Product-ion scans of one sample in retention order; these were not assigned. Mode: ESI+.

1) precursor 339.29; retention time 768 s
(151.1401 9);
(217.1241 18);
(269.1414 4);
(275.2471 5);
(283.1161 32);
(293.2255 7);
(303.2344 14);
(321.2703 100)

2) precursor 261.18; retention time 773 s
(135.1392 9);
(149.1504 19);
(163.1501 13);
(177.1158 35);
(187.1993 10);
(191.0894 100);
(203.1433 15);
(205.0945 16);
(233.2077 9);
(243.1714 80)

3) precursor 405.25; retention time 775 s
(169.1334 16);
(170.1413 64);
(291.1940 9);
(303.1812 100);
(321.1918 8);
(375.2511 55)

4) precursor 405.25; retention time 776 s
(169.1423 7);
(170.1487 25);
(303.1903 100);
(375.2726 84);
(387.3280 6)

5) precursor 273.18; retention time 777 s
(135.1284 11);
(149.0961 20);
(163.1749 7);
(189.2029 12);
(203.2562 7);
(217.1402 40);
(229.1777 7);
(231.2942 8);
(245.2130 10);
(255.2125 100)

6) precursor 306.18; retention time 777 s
(91.0535 2);
(92.0570 1);
(212.2372 2);
(213.2406 4);
(222.1235 4);
(223.1074 3);
(306.1808 100)

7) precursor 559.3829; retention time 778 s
(121.0645 50);
(133.0858 95);
(147.0802 24);
(149.0957 7);
(165.0908 46);
(177.1119 19);
(209.1166 13);
(233.1896 79);
(259.2051 7);
(277.2158 100)

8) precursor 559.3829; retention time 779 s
(133.0629 13);
(177.0774 15);
(255.1433 12);
(277.1809 57);
(321.2448 24);
(447.2533 100);
(471.3370 23);
(515.4114 18);
(516.3813 19);
(541.3790 13)

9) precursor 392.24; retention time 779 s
(207.1125 22);
(222.1240 5);
(223.1265 7);
(224.1396 11);
(290.1814 8);
(306.1809 17);
(307.1837 52);
(308.1939 100);
(374.2425 41)

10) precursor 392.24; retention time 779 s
(290.2046 9);
(306.2156 5);
(307.1886 13);
(308.1897 40);
(374.2734 100)

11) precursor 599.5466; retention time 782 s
(140.1432 5);
(348.3370 5);
(460.4641 59);
(486.5226 11);
(487.4760 100)

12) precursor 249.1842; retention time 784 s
(118.0774 14);
(135.0802 18);
(149.0957 9);
(151.0751 18);
(161.0959 100);
(165.0906 14);
(175.1114 16);
(179.1064 11);
(193.1220 10);
(249.1846 63)

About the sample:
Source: Homo sapiens
Mass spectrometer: LTQ Orbitrap Velos
Method: lipidomics, positive mode, HSS T3 column, LTQ Orbitrap Velos
Extract: MPLEx chloroform phase (lipids)
Time: 24 h
Material: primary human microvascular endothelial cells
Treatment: mock infection
Study: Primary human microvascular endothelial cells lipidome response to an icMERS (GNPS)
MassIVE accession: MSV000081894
